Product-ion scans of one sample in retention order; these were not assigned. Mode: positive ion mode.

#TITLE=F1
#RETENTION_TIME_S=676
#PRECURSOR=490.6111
         m/z           RA
     146.081         1433
     217.197         1573
     384.322         2051
     402.264         1489
     472.342        10000
     473.342         6069

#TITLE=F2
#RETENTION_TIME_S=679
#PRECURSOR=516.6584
         m/z           RA
     145.101         4496
     163.112         5057
     175.150         5282
     187.148         8839
     201.164         7416
     205.159         4570
     207.103         4496
     215.144         5509
     237.166         5020
     273.149         4308
     343.191         5583
     419.203        10000
     457.295         6141
     497.287         5771

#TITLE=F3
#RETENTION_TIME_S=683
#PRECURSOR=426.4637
         m/z           RA
     211.205          726
     229.215          789
     254.249         2676
     255.250          540
     285.242        10000
     286.243         2935

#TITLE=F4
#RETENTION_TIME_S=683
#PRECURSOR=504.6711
         m/z           RA
     160.098        10000
     161.099         1888
     173.132         1037
     179.148         1165
     202.107         2046
     207.104          980
     209.136          866
     217.196         1008
     270.169         2016
     349.310          852
     350.230         1363
     398.341         1875
     486.356         3792
     487.361         1008

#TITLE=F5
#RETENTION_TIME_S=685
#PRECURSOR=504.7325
         m/z           RA
     160.097        10000
     177.166          929
     183.068          849
     183.116          876
     202.108         2584
     203.179          770
     270.169         1407
     287.034          726
     350.232         1956
     426.260          894
     441.299          841
     455.278          920
     486.356         2717
     487.363          955

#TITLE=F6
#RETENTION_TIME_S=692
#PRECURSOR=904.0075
         m/z           RA
     216.064          219
     237.220          104
     280.264          191
     311.259        10000
     312.261         2056
     313.263          318
     434.265          124
     452.275         1866
     453.279          484
     454.284          136

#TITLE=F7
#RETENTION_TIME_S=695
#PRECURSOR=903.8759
         m/z           RA
     237.225          124
     280.266          357
     311.258        10000
     311.379          149
     312.261         2612
     313.262          316
     452.275         2291
     453.279          757
     454.281          298

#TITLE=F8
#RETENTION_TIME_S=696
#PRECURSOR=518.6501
         m/z           RA
     169.102         6639
     183.066         6014
     185.132         6092
     195.117         7731
     204.185         6170
     205.194         8667
     215.178        10000
     223.150         5702
     227.179         8043
     229.160         7029
     273.145         8511
     313.253         7497
     459.307         9766
     482.235         6951

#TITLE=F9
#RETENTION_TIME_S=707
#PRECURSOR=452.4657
         m/z           RA
     149.131          107
     198.053          162
     216.062          188
     219.213          132
     237.221          326
     280.264         6387
     281.267         1605
     282.271          113
     293.249          146
     311.258        10000
     312.261         2325
     313.262          198

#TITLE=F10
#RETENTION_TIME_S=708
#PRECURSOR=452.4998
         m/z           RA
     216.064          271
     219.211          110
     237.221          362
     280.264         2322
     281.267          508
     311.259        10000
     312.261         2400
     313.264          252

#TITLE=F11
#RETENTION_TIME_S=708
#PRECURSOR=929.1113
         m/z           RA
     216.063          454
     280.263          532
     281.268          185
     311.258         7173
     312.261         1577
     313.263          222
     391.224          840
     392.228          203
     434.265         2156
     435.270          548
     452.277        10000
     453.279         2551
     454.282          527
     474.260          140

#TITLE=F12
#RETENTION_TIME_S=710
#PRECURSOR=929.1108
         m/z           RA
     198.055          177
     216.063          318
     280.264          351
     311.257         5229
     312.261         1554
     317.946          155
     391.223          550
     392.227          149
     434.266         2908
     435.270          590
     452.277        10000
     453.280         2629
     454.282          410
     474.257          209

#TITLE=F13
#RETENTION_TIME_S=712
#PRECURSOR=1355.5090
         m/z           RA
     311.258          793
     391.227          142
     434.266         1126
     435.264          291
     452.277        10000
     453.280         2998
     454.281          471
     903.545         1002
     904.549          551
     905.547          122

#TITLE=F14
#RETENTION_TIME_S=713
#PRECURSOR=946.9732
         m/z           RA
     216.064          397
     280.263          458
     311.258         5815
     312.261         1716
     391.223          409
     392.226          397
     434.265         2009
     435.271          873
     452.277        10000
     453.279         3245
     454.281          464
     455.289          324
     508.202          330
     904.554          373

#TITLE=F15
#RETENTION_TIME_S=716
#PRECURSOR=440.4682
         m/z           RA
     216.064          424
     236.111         1566
     268.264         1639
     269.267          783
     299.258        10000
     300.260         2986
     301.264          490
     327.336          595
     415.352          620

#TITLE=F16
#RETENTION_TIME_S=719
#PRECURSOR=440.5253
         m/z           RA
     173.021          127
     198.052          108
     216.064          316
     225.220          141
     236.110          124
     243.231          150
     244.238          120
     268.263         1274
     269.266          295
     299.259        10000
     300.262         2397
     301.262          223
     379.225          176

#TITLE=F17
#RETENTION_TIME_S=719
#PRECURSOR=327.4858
         m/z           RA
     233.061          443
     239.237          945
     256.263          803
     299.257         1388
     300.261          495
     310.310        10000
     311.314         1884

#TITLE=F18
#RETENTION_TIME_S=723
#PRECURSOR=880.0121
         m/z           RA
     216.065          340
     268.264          365
     269.266          187
     299.258         4893
     300.261         1326
     301.260          176
     379.224          773
     380.224          153
     422.265         2583
     423.267          607
     440.276        10000
     441.280         2357
     442.281          316
     830.544          131

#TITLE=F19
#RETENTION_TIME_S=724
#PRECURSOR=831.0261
         m/z           RA
     198.055          181
     216.064          560
     268.264          514
     299.258         6196
     300.263         1738
     301.266          196
     337.268          124
     379.222         1053
     380.226          168
     422.267         2693
     423.270          533
     440.277        10000
     441.279         2189
     442.280          224

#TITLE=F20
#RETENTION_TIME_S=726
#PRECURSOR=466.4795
         m/z           RA
     198.053          111
     216.063          127
     233.228          280
     251.238          106
     294.280          699
     295.282          120
     325.274        10000
     326.276         2324
     327.280          301
     337.274         1035
     338.275          248

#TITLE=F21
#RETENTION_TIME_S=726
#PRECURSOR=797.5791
         m/z           RA
     281.099         4360
     325.274        10000
     326.275         2585
     327.280         2119
     337.273         2834
     367.136         4765
     413.261         2710
     453.170         8876
     539.208         9469
     625.247         5140
     626.240         3893
     711.285         4486
     712.287         3614
     795.542         2243

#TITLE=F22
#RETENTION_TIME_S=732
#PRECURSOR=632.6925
         m/z           RA
     222.096         1495
     250.126        10000
     251.130         1841
     278.121         2893
     396.199          845
     424.193          713
     442.202         1743
     460.213         1619
     560.318          978
     578.330         1026
     596.338         3054
     597.343         1078
     614.350         1591
     615.354          786

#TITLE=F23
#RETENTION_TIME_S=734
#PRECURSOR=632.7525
         m/z           RA
     222.095         1322
     250.126        10000
     251.130         1770
     278.121         3232
     414.209          762
     424.193         1063
     442.203         2092
     460.214         1172
     560.317         1033
     578.328         1383
     596.339         2268
     597.341         1001
     614.349         1726
     615.352          822

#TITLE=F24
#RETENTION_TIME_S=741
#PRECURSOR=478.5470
         m/z           RA
     173.022          193
     198.052          145
     216.064          367
     245.227          125
     263.237          371
     306.280         1664
     307.283          363
     319.265          121
     337.274        10000
     338.277         2271
     339.280          255
     466.291          100

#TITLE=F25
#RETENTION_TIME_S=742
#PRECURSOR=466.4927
         m/z           RA
     198.053          184
     216.062          153
     233.227          110
     251.237          200
     294.279         1049
     295.284          214
     325.274        10000
     326.276         2551
     327.279          173
     337.274          787
     338.277          293

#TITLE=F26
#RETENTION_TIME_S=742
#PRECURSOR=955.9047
         m/z           RA
     216.064          293
     263.237          272
     306.279          293
     325.274          549
     326.276          230
     337.274         4902
     338.276         1232
     339.280          251
     417.241          458
     460.282         1949
     461.285          690
     478.293        10000
     479.295         2837
     480.297          524

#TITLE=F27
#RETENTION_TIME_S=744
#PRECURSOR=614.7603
         m/z           RA
     250.126        10000
     251.130         1847
     278.120         2223
     337.273         1006
     354.188          988
     372.198         1371
     414.210          917
     442.203         1019
     460.213         1324
     461.216          797
     578.329         1757
     579.331          833
     596.339         2512
     597.342         1554

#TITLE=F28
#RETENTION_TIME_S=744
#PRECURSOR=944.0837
         m/z           RA
     306.279          763
     325.273         4834
     326.277         1292
     337.273         5103
     338.276         1755
     405.239          634
     448.281         1766
     449.286          650
     460.281         1997
     461.286          760
     466.292         9624
     467.296         3259
     478.292        10000
     479.295         2891

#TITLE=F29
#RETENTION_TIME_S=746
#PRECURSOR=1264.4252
         m/z           RA
     250.127          342
     278.121          159
     460.213          332
     560.318          181
     578.329          834
     579.331          422
     596.340         6924
     597.343         2588
     598.342          670
     599.343          178
     614.351        10000
     615.354         4070
     616.354         1019
     617.353          229

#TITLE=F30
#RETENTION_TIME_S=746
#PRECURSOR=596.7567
         m/z           RA
     250.125        10000
     251.129         1993
     268.136         1082
     278.121         3302
     279.125          832
     354.189         3531
     355.189          945
     372.196         1252
     384.196         1218
     414.206         1344
     442.204         1298
     460.216         2175
     578.328         3759
     579.330         1993

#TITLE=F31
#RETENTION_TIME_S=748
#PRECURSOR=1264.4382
         m/z           RA
     250.126          324
     278.120          310
     460.215          374
     560.318          307
     578.328         1087
     579.332          464
     596.340         6982
     597.343         2515
     598.343          721
     599.341          183
     614.351        10000
     615.354         3921
     616.354         1187
     617.353          316

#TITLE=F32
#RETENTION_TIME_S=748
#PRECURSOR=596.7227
         m/z           RA
     250.099         1295
     250.126        10000
     251.130         3816
     268.136         1567
     278.121         2317
     354.187         1738
     358.181         1125
     372.199         3272
     427.218         1175
     444.216         1346
     460.217         1312
     560.316         1567
     578.327         5725
     579.330         2811

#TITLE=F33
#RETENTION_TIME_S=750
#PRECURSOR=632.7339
         m/z           RA
     250.127        10000
     251.130         1382
     278.121         2378
     354.188         1210
     372.199         1130
     442.203         1161
     460.215         1807
     560.317          776
     578.329         2216
     579.331          815
     596.340         3416
     597.343         1345
     614.350         3257
     615.353         1339

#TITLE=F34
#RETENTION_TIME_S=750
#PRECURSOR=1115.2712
         m/z           RA
     250.126         1078
     278.120          773
     354.188          519
     460.214         1261
     560.318          716
     578.329         2507
     579.332          845
     596.338        10000
     597.342         3518
     598.342         1114
     614.349         9307
     615.352         3760
     616.353         1307
     617.349          545

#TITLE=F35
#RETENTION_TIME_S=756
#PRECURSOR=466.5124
         m/z           RA
     251.238          318
     253.220          431
     294.279         1669
     295.283          426
     311.257          630
     312.259          323
     325.274        10000
     326.278         3398

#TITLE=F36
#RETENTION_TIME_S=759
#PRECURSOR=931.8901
         m/z           RA
     198.050          240
     216.064          466
     294.281          435
     313.272          483
     325.274         5396
     326.277         1780
     327.283          203
     405.236          695
     448.281         2371
     449.285          786
     450.287          181
     466.292        10000
     467.295         3386
     468.296          523

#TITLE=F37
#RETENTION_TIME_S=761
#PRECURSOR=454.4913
         m/z           RA
     150.122          413
     212.135          504
     239.241          512
     257.249         1306
     258.250          435
     282.281         1414
     313.274        10000
     314.277         3423

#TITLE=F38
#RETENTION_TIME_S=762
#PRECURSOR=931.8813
         m/z           RA
     216.064          532
     251.237          384
     294.281          350
     299.257          512
     313.272          438
     325.273         7896
     326.276         1516
     405.238          876
     406.242          499
     448.282         2264
     449.281          593
     466.292        10000
     467.294         2008
     468.297         1199

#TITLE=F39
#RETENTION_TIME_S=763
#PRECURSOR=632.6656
         m/z           RA
     250.126        10000
     251.130         1702
     268.136         1144
     278.121         3242
     354.187         1517
     372.198         1788
     442.204         1572
     460.214         3372
     578.329         2233
     579.334         1268
     596.337         4319
     597.340         2341
     614.347         5259
     615.350         2542

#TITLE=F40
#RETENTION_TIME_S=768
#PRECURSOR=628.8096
         m/z           RA
     250.126        10000
     251.129         1608
     252.126          959
     278.121         1050
     368.206          971
     386.212          886
     428.225         1098
     456.217         1196
     474.228         1760
     574.331         1093
     592.345         1760
     610.356         3738
     611.353         1031
     614.349          874

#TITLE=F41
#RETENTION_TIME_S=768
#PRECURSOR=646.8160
         m/z           RA
     250.127        10000
     251.130         1775
     278.121         1628
     368.204         1202
     386.214         1263
     410.214         1059
     456.219         1143
     474.230         1770
     592.344         2639
     593.346          994
     610.355         3760
     611.359         1501
     628.366         2412
     629.368         1053

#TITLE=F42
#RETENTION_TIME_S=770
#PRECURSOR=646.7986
         m/z           RA
     250.126        10000
     251.129         1450
     278.121         1295
     368.203          909
     386.214         1282
     410.213          911
     456.219         1461
     474.229         1887
     592.344         2595
     593.347         1011
     610.354         4102
     611.357         1523
     628.366         2964
     629.368         1350

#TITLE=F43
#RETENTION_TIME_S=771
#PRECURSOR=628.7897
         m/z           RA
     250.126        10000
     251.129         1946
     268.136         1271
     278.120         1581
     368.202         2036
     386.213         1951
     428.227         1221
     438.209         1326
     456.218         1311
     474.231         2181
     592.344         2942
     593.348         1616
     610.354         4431
     611.357         2115

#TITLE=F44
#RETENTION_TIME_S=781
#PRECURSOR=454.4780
         m/z           RA
     195.118          225
     198.054          234
     213.129          268
     216.065          264
     239.238          601
     257.250          277
     282.279         1479
     283.281          337
     313.274        10000
     314.276         2646
     315.279          467
     353.245          264
     421.276          221
     439.283          342

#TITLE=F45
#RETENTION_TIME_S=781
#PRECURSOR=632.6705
         m/z           RA
     222.096         1595
     250.126        10000
     251.128         2069
     278.121         3801
     354.188         1188
     382.183          958
     442.204         2441
     454.242         1442
     460.215         2317
     578.328         1986
     596.337         2517
     597.341         1271
     614.349         2128
     615.352          969

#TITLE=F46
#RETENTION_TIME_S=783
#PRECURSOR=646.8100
         m/z           RA
     250.126         1442
     264.142        10000
     265.145         1926
     292.137         3064
     386.214         1423
     456.217         2303
     474.230         2729
     574.335         1068
     592.343         2866
     593.347         2203
     610.354         4753
     611.359         2114
     628.366         4465
     629.368         2015

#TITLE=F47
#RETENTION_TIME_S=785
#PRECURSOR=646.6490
         m/z           RA
     250.126         2301
     264.142        10000
     265.145         1948
     292.138         3000
     368.204         1433
     386.213         2131
     456.219         1750
     474.230         3105
     592.345         2032
     593.349         1566
     610.354         5469
     611.358         3064
     628.364         5107
     629.370         2576

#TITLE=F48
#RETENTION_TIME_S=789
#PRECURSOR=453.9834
         m/z           RA
     155.014          203
     191.180          236
     201.128          232
     232.097          185
     282.280        10000
     283.283         1946
     299.259         2406
     300.261          414
     301.144          218
     311.254          189
     313.276          189
     353.208          236

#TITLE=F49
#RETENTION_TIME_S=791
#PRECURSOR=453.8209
         m/z           RA
     155.009          595
     171.118          438
     186.092          735
     211.111          545
     211.146          446
     232.093          628
     282.191          545
     282.280        10000
     283.282         1562
     299.258         2347
     300.261          983
     452.276          595

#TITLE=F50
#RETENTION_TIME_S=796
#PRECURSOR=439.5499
         m/z           RA
     171.117         7358
     173.133         7148
     185.134         6738
     189.164         8347
     197.133         9654
     199.148         8252
     209.133        10000
     211.149         7934
     214.169         6782
     225.163         7751
     237.164         8943
     239.179         7771
     353.210         7425
     421.274         7107

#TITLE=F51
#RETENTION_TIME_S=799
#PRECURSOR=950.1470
         m/z           RA
     201.163          854
     299.257         1658
     300.261         1105
     325.274         2152
     339.289         6128
     340.292         1031
     419.256         1167
     439.282          899
     462.297         2310
     480.307        10000
     481.312         1901
     895.570          870
     913.579         1403
     931.590         1204

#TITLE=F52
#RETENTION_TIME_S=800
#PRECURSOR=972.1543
         m/z           RA
     247.059          296
     325.274         7861
     326.277         1826
     327.278          487
     339.287          384
     401.194          343
     439.284          265
     457.294          431
     480.308          552
     493.255          272
     497.287        10000
     498.289         3569
     499.290          899
     500.295          259

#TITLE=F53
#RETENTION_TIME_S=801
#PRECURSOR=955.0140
         m/z           RA
     216.064          741
     308.296          790
     311.256          494
     325.273         1602
     339.289         6689
     340.291         1870
     419.254         1038
     462.297         2942
     463.300          727
     480.308        10000
     481.310         2942
     482.312          706
     497.285         1115
     498.291          663

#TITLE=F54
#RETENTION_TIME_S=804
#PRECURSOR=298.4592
         m/z           RA
     177.165          607
     219.210         1002
     237.222          677
     280.263        10000
     281.248         5088
     282.252         1072

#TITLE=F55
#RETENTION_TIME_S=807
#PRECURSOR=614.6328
         m/z           RA
     250.126         6450
     251.128         1658
     252.123          536
     268.137         1095
     278.121         1545
     320.256        10000
     321.258         1207
     442.204         1293
     460.213         3530
     461.216         1102
     578.327          682
     596.338         4819
     597.344         2059
     598.348          707

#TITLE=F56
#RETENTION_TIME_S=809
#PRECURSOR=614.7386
         m/z           RA
     250.126        10000
     251.129         1815
     266.121          645
     268.137         2527
     278.121         2101
     442.203         2134
     443.207          628
     460.214         5234
     461.217         1191
     578.327         1206
     579.330          632
     596.340         7188
     597.342         3013
     598.341         1340

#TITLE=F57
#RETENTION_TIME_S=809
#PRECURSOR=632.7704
         m/z           RA
     250.127        10000
     251.130         1365
     268.137         2334
     278.121         2017
     442.205         2054
     443.207          640
     460.215         4570
     461.217         1120
     578.328         1274
     596.341         5562
     597.343         2030
     598.343          652
     614.351         2690
     615.353         1060

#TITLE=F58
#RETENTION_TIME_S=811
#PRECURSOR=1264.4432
         m/z           RA
     250.126          275
     460.215          449
     461.218          118
     560.318          106
     578.329          261
     579.332          108
     596.341         4534
     597.344         1631
     598.343          449
     614.352        10000
     615.355         3682
     616.354         1110
     617.354          212

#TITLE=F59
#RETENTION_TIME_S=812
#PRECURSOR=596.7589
         m/z           RA
     250.125        10000
     251.130         1850
     252.119         1625
     268.137         3750
     278.121         1500
     442.204         2500
     460.214         3176
     560.319         1600
     578.331         2100
     579.334         3025

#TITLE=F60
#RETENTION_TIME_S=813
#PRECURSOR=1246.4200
         m/z           RA
     250.125          270
     398.167          136
     460.215          361
     500.438          126
     578.329          193
     582.316          159
     596.339         1840
     597.342          644
     598.344          317
     614.350        10000
     615.354         4077
     616.353         1429
     617.351          370
     743.237          125

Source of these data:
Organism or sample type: Sorangium cellulosum
Instrument: maXis 4G
Sample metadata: medium: P medium; strain: So ceGT47; extract: culture extract; method: auto-MS2
Title: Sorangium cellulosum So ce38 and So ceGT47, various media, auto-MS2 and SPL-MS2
